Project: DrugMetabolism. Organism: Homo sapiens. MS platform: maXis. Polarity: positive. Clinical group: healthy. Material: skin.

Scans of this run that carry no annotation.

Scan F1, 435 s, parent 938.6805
87.037, 35
99.076, 34
101.092, 41
115.072, 21
117.087, 61
137.104, 25
157.120, 44
159.137, 21
166.128, 38
175.130, 73
233.173, 100
262.194, 30
291.218, 53
320.237, 27

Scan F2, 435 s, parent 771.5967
99.072, 2
117.088, 3
166.124, 2
175.126, 2
233.178, 3
244.164, 2
255.231, 4
767.503, 2
767.565, 2
767.639, 5
768.607, 5
769.606, 9
769.678, 5
771.595, 100

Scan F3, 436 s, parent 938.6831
99.075, 36
101.091, 26
108.082, 24
115.071, 29
117.087, 66
137.104, 25
157.120, 43
166.126, 34
175.131, 97
204.156, 27
215.163, 28
233.174, 100
262.197, 40
291.219, 61

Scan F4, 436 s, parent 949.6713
99.077, 34
117.087, 89
157.119, 57
175.129, 63
186.124, 55
215.142, 55
273.184, 44
302.207, 61
447.309, 40
853.586, 36
911.632, 41
945.639, 89
946.145, 100
946.633, 52

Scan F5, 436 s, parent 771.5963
117.085, 5
166.123, 2
175.130, 2
233.178, 1
273.189, 2
767.591, 4
767.645, 2
768.510, 2
768.587, 3
768.644, 2
769.521, 1
769.608, 5
769.666, 4
771.594, 100

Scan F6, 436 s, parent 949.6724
99.075, 34
101.091, 35
117.086, 68
175.128, 44
186.123, 46
233.172, 43
244.166, 38
273.191, 37
302.207, 36
331.226, 31
853.582, 31
945.642, 53
946.143, 100
946.649, 38

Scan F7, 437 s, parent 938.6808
87.040, 24
99.076, 28
108.081, 27
115.070, 45
117.087, 92
137.105, 35
166.126, 32
175.131, 89
204.151, 31
233.172, 100
262.196, 45
291.216, 42
320.235, 23
349.258, 28

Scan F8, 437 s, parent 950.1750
117.088, 93
157.122, 73
175.129, 91
206.138, 66
233.175, 64
244.165, 92
273.188, 100
505.339, 77
621.417, 65
679.462, 83
737.504, 70
795.545, 78
946.135, 87
946.649, 78

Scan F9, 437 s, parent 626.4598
87.039, 8
108.081, 9
115.072, 10
117.087, 21
137.105, 9
157.119, 5
166.125, 5
175.131, 17
233.173, 13
425.311, 5
623.032, 100
623.523, 7
624.032, 25

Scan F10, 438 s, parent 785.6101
101.090, 2
115.073, 2
117.086, 3
166.128, 3
175.131, 3
255.232, 4
256.233, 2
262.254, 2
781.591, 2
781.656, 3
782.653, 3
783.595, 9
783.870, 3
785.609, 100

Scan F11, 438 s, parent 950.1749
99.075, 46
101.093, 58
117.087, 96
157.119, 64
175.131, 100
215.144, 78
233.174, 72
244.165, 65
273.186, 80
302.208, 78
331.228, 55
679.462, 68
946.139, 94
946.640, 53

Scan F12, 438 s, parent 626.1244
87.039, 5
99.077, 7
108.081, 7
115.072, 5
117.087, 19
137.104, 9
157.120, 7
166.125, 5
175.132, 17
233.175, 8
541.003, 5
622.031, 13
623.031, 100
624.032, 19

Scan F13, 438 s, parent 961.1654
115.072, 3
157.120, 2
175.132, 2
186.124, 2
273.185, 2
505.340, 2
563.371, 4
737.497, 3
853.592, 2
958.186, 9
958.694, 6
959.199, 5
959.654, 25
961.165, 100

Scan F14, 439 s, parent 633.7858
87.038, 33
99.076, 37
108.082, 89
115.072, 41
117.086, 100
137.103, 47
157.119, 56
175.131, 71
195.143, 41
215.148, 36
233.173, 55
283.262, 39
447.291, 35
563.372, 45

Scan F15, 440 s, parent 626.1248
87.040, 11
99.076, 10
101.092, 9
108.082, 32
115.071, 9
117.087, 47
137.104, 19
166.126, 17
175.131, 37
233.174, 23
291.217, 9
622.032, 12
623.031, 100
624.032, 18

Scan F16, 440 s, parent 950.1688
117.087, 97
175.132, 73
233.173, 57
244.166, 59
273.188, 84
302.207, 61
389.254, 67
505.337, 83
563.376, 100
621.418, 95
679.459, 91
737.500, 85
795.542, 75
853.584, 66

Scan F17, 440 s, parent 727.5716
227.193, 1
241.162, 1
255.233, 1
309.306, 1
441.323, 1
499.362, 1
721.270, 1
723.539, 1
723.569, 1
724.561, 2
725.422, 1
725.499, 2
725.584, 7
727.570, 100

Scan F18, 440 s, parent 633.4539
87.039, 39
99.076, 42
108.082, 98
115.073, 42
117.088, 100
137.105, 33
157.118, 37
175.130, 77
186.122, 31
195.804, 30
215.153, 56
233.175, 39
447.293, 30
563.375, 34

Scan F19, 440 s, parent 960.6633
115.069, 1
447.293, 1
505.336, 2
563.375, 2
621.420, 2
679.454, 2
737.493, 2
795.546, 2
796.549, 2
911.635, 1
957.163, 1
958.186, 7
958.689, 7
960.664, 100

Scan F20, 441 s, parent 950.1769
117.087, 63
175.131, 58
186.121, 46
215.145, 52
244.165, 100
273.186, 94
302.207, 65
331.228, 53
447.295, 48
563.380, 50
621.417, 47
679.461, 46
737.500, 56
795.543, 52

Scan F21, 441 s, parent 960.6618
87.039, 1
505.337, 2
563.384, 1
621.416, 2
679.462, 2
735.486, 1
737.514, 2
738.516, 2
795.537, 1
853.598, 1
854.593, 2
958.179, 6
958.689, 10
960.663, 100

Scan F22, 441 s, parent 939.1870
87.039, 35
99.077, 33
101.090, 38
108.081, 37
115.072, 49
117.087, 90
157.119, 50
159.136, 25
175.132, 86
204.154, 33
233.175, 100
262.196, 45
291.214, 73
320.237, 25

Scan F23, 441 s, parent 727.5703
85.094, 1
133.067, 1
147.081, 1
183.065, 1
255.230, 2
256.232, 1
273.241, 1
341.319, 1
358.692, 1
441.318, 1
723.619, 1
724.577, 3
725.592, 5
727.570, 100

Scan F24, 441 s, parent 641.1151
99.075, 9
117.089, 17
175.129, 9
228.813, 8
247.830, 21
267.174, 10
302.204, 8
371.243, 9
380.247, 10
438.293, 9
447.294, 17
496.330, 9
638.447, 7
639.516, 100

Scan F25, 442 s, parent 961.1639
117.086, 1
175.132, 1
563.381, 1
621.417, 1
679.456, 1
680.462, 1
737.496, 1
795.540, 3
853.583, 1
958.187, 7
958.686, 5
959.193, 5
959.663, 7
961.165, 100

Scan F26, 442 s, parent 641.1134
215.144, 14
228.815, 12
244.169, 16
247.829, 25
267.178, 23
351.224, 18
389.250, 26
438.291, 30
447.290, 30
467.311, 42
496.329, 16
496.830, 16
505.337, 18
639.518, 100

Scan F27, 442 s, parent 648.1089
87.039, 8
108.082, 10
117.089, 6
157.122, 6
175.131, 11
203.092, 8
213.117, 9
213.783, 7
233.116, 8
233.181, 8
267.177, 6
337.105, 23
621.415, 6
648.107, 100

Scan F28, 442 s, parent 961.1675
99.077, 1
389.247, 1
505.336, 1
563.373, 1
621.421, 1
679.459, 2
737.506, 1
795.542, 1
853.601, 1
911.637, 1
958.186, 9
958.686, 9
959.189, 5
961.166, 100

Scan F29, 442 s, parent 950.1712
117.087, 59
175.131, 66
244.165, 67
273.187, 91
302.207, 87
331.228, 62
447.295, 63
505.337, 70
563.379, 75
621.419, 81
679.462, 93
737.502, 100
795.541, 70
853.583, 66

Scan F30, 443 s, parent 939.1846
87.039, 21
99.076, 34
101.092, 20
108.082, 28
115.071, 35
117.087, 73
137.104, 21
157.118, 31
175.131, 100
204.152, 22
233.175, 98
262.196, 38
291.217, 45
349.257, 32

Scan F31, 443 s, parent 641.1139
99.075, 24
175.130, 28
186.121, 24
215.141, 25
247.829, 26
267.175, 24
351.220, 27
380.247, 35
389.252, 33
438.283, 34
438.788, 26
447.293, 32
467.311, 44
639.521, 100

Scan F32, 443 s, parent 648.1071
99.074, 4
108.082, 5
117.090, 7
137.104, 5
157.120, 6
175.134, 10
193.773, 7
203.094, 4
233.171, 7
247.835, 4
337.106, 21
380.245, 4
621.410, 5
648.106, 100

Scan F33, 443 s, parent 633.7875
99.076, 46
108.082, 100
117.087, 80
137.104, 71
166.125, 50
175.131, 83
186.122, 43
195.148, 44
195.804, 53
215.148, 50
233.174, 62
273.188, 33
447.293, 37
505.336, 33

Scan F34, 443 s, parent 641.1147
81.025, 38
186.122, 35
247.829, 50
248.163, 43
267.178, 41
380.245, 39
389.251, 41
409.268, 68
438.285, 39
447.290, 37
467.303, 47
505.336, 35
525.352, 32
639.512, 100

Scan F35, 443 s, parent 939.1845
87.039, 25
99.076, 36
101.092, 32
108.082, 45
115.072, 47
117.088, 97
137.103, 37
157.119, 28
159.136, 30
175.131, 100
204.151, 40
233.173, 78
262.196, 41
291.217, 55

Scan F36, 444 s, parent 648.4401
87.038, 4
99.074, 4
108.080, 4
115.073, 4
117.087, 9
175.132, 9
186.122, 3
203.089, 3
233.173, 6
249.063, 5
337.105, 16
447.295, 5
563.382, 4
648.440, 100

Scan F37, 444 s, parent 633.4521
99.076, 43
108.082, 100
115.070, 31
117.087, 87
137.104, 52
157.119, 34
166.125, 57
175.131, 70
186.121, 42
195.149, 52
195.802, 38
215.147, 64
233.175, 55
447.295, 33

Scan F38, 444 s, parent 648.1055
99.075, 4
108.082, 5
117.089, 6
137.104, 5
166.129, 3
175.133, 7
203.091, 3
213.117, 4
233.176, 5
267.175, 3
290.157, 4
337.104, 19
621.426, 3
648.107, 100

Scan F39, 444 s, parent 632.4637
108.083, 100
117.087, 85
137.104, 59
157.120, 28
166.126, 32
175.131, 53
195.149, 30
195.802, 51
215.149, 57
233.174, 40
447.295, 45
505.337, 30
563.374, 27
621.420, 28

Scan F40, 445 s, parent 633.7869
87.040, 30
99.076, 34
108.082, 100
115.072, 30
117.087, 78
137.103, 56
166.125, 35
175.131, 59
186.123, 37
195.803, 45
215.149, 47
233.174, 43
244.165, 33
505.336, 30

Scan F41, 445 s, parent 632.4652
87.039, 41
99.076, 36
108.082, 91
117.087, 100
137.104, 60
157.120, 38
166.126, 42
175.131, 44
195.147, 32
195.804, 45
215.147, 53
233.174, 56
389.252, 46
447.295, 58

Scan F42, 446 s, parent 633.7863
99.076, 25
108.082, 100
117.088, 96
137.104, 70
166.126, 65
175.131, 71
195.148, 34
215.148, 46
233.175, 50
273.191, 25
389.253, 24
447.292, 31
563.377, 24
621.419, 24

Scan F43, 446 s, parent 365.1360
83.016, 2
92.055, 2
141.071, 2
207.134, 2
252.266, 2
264.267, 2
288.115, 2
288.167, 2
319.346, 2
324.317, 3
334.311, 14
335.299, 2
346.310, 2
365.136, 100

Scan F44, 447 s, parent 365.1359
80.044, 2
101.056, 1
109.085, 1
138.976, 2
264.263, 3
276.263, 2
277.101, 2
314.283, 2
334.311, 19
336.322, 2
346.130, 1
363.174, 2
363.288, 2
365.137, 100

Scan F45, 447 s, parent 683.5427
337.098, 6
338.109, 3
339.110, 2
365.138, 9
366.139, 9
375.198, 2
634.384, 2
680.458, 7
680.540, 2
680.609, 2
681.406, 3
681.501, 2
681.566, 8
683.544, 100

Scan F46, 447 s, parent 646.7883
117.088, 29
137.102, 16
175.132, 17
193.772, 30
213.123, 16
233.173, 23
247.826, 15
286.855, 18
337.106, 100
389.249, 18
563.368, 18
621.417, 25
644.447, 21
646.790, 19

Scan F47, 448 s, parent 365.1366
85.097, 1
218.869, 1
243.098, 1
264.277, 2
276.264, 1
280.299, 1
324.325, 2
334.263, 1
334.310, 8
335.309, 2
346.213, 1
363.200, 1
363.335, 1
365.135, 100

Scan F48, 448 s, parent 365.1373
163.098, 1
186.019, 1
190.034, 1
236.957, 1
243.102, 1
264.268, 1
282.274, 1
324.317, 1
333.027, 1
334.308, 5
335.310, 2
336.898, 2
363.179, 1
365.137, 100

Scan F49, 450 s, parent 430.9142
82.923, 6
90.972, 47
158.960, 15
226.948, 100
237.920, 5
294.029, 4
296.070, 4
297.278, 5
311.293, 94
312.298, 23
362.925, 8
365.130, 4
429.364, 8

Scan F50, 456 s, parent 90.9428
77.994, 34
83.012, 12
87.000, 100
88.001, 72
88.020, 21

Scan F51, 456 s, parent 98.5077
77.995, 18
86.999, 100
90.934, 5
96.006, 81

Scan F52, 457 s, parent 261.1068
105.030, 7
113.959, 5
137.958, 6
139.083, 7
143.876, 6
185.967, 5
197.888, 5
198.944, 6
208.889, 7
214.929, 14
223.926, 7
238.978, 7
255.916, 6
261.110, 100

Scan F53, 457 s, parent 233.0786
93.948, 8
105.029, 14
155.974, 8
168.932, 9
178.073, 10
190.977, 10
191.028, 8
202.963, 7
209.066, 19
211.943, 16
218.065, 10
219.014, 7
226.958, 8
233.076, 100
